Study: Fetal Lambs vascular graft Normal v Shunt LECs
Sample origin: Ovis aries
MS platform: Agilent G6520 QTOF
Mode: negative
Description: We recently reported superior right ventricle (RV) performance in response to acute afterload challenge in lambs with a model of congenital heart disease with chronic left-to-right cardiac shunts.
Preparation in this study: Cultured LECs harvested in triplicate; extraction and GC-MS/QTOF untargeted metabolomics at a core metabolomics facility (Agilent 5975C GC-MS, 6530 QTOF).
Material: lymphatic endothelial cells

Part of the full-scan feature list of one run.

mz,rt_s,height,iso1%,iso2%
59.014,122,6.2e3,-,-
417.319,122,4.8e3,31,-
623.566,122,3.5e3,47,-
426.356,122,3.1e3,29,-
433.294,122,2.8e3,-,-
591.578,122,2.6e3,-,-
239.059,124,3.0e3,-,-
242.176,125,1.0e4,20,-
563.339,125,4.4e3,-,-
381.227,125,3.1e3,-,-
223.027,125,3.0e3,-,-
655.420,125,2.7e3,51,-
396.347,125,2.5e3,-,-
585.341,126,6.0e3,35,-
563.550,126,5.9e3,46,-
366.337,126,4.1e3,35,17
223.134,127,1.9e4,16,-
157.123,127,1.0e4,12,-
880.021,127,5.2e3,-,-
364.357,127,2.2e3,-,-
166.061,127,1.8e3,-,-
980.018,128,3.4e5,20,4
336.327,128,1.5e5,24,4
308.296,128,8.9e3,24,-
996.011,129,2.0e4,-,-
123.012,129,8.9e3,9,-
309.297,129,2.5e3,-,-
386.818,129,2.1e3,-,-
205.159,130,6.1e3,-,-
207.064,130,4.6e3,-,-
352.854,130,2.6e3,-,-
388.815,130,2.4e3,-,-
334.309,131,2.4e3,-,-
354.852,131,2.3e3,-,-
90.986,132,1.8e3,-,-
221.024,133,9.2e3,-,-
207.010,133,6.2e3,-,-
997.013,133,5.1e3,20,-
193.026,134,3.6e3,-,-
179.015,134,3.4e3,-,-
255.088,136,6.2e3,19,-
263.035,136,2.2e3,-,-
249.016,138,4.3e3,-,-
242.967,139,6.3e3,21,-
217.003,139,5.6e3,-,-
263.038,139,2.4e3,-,-
410.857,139,2.3e3,-,-
201.025,142,1.1e4,20,23
240.969,142,1.0e4,-,-
300.992,142,5.3e3,-,-
244.966,142,3.9e3,-,-
182.965,142,2.0e3,-,-
280.943,142,2.0e3,-,-
304.987,143,2.5e3,-,-
247.044,144,3.2e3,-,-
245.042,145,6.8e3,-,-
187.007,146,4.8e3,-,-
302.989,146,3.3e3,-,-
254.901,146,2.0e3,-,-
154.947,148,9.7e3,-,-
227.949,148,1.9e3,-,-
136.936,149,3.0e3,-,-
116.961,149,2.4e3,-,-
194.938,149,2.2e3,-,-
280.947,149,1.9e3,-,-
168.963,150,2.3e3,-,-
172.958,151,8.9e3,-,-
192.882,151,1.9e3,-,-
207.061,152,4.5e3,-,-
179.046,153,4.7e3,-,-
187.007,153,4.1e3,-,-
186.972,153,3.9e3,-,-
218.924,153,3.5e3,-,-
339.199,153,2.3e3,-,-
297.152,153,1.9e3,-,-
286.977,154,1.8e3,-,-
143.107,156,4.5e3,-,-
969.004,156,3.0e3,-,-
192.881,156,2.0e3,-,-
288.972,156,2.0e3,-,-
202.986,156,1.8e3,-,-
119.036,157,5.8e4,-,-
281.248,157,2.2e4,-,-
1015.984,157,1.3e4,-,-
305.217,157,5.8e3,-,-
311.169,157,4.8e3,-,-
1031.979,157,4.8e3,37,47
216.925,157,4.1e3,-,-
278.944,157,3.3e3,-,-
855.978,157,2.9e3,-,-
194.877,157,2.4e3,-,-
220.922,157,2.4e3,-,-
361.012,157,2.3e3,-,-
227.950,157,1.9e3,-,-
277.193,158,3.0e3,-,-
115.076,159,3.1e3,-,-
165.036,159,2.5e3,-,-
295.229,160,2.3e3,-,-
171.102,160,2.3e3,-,-
408.861,160,2.2e3,-,-
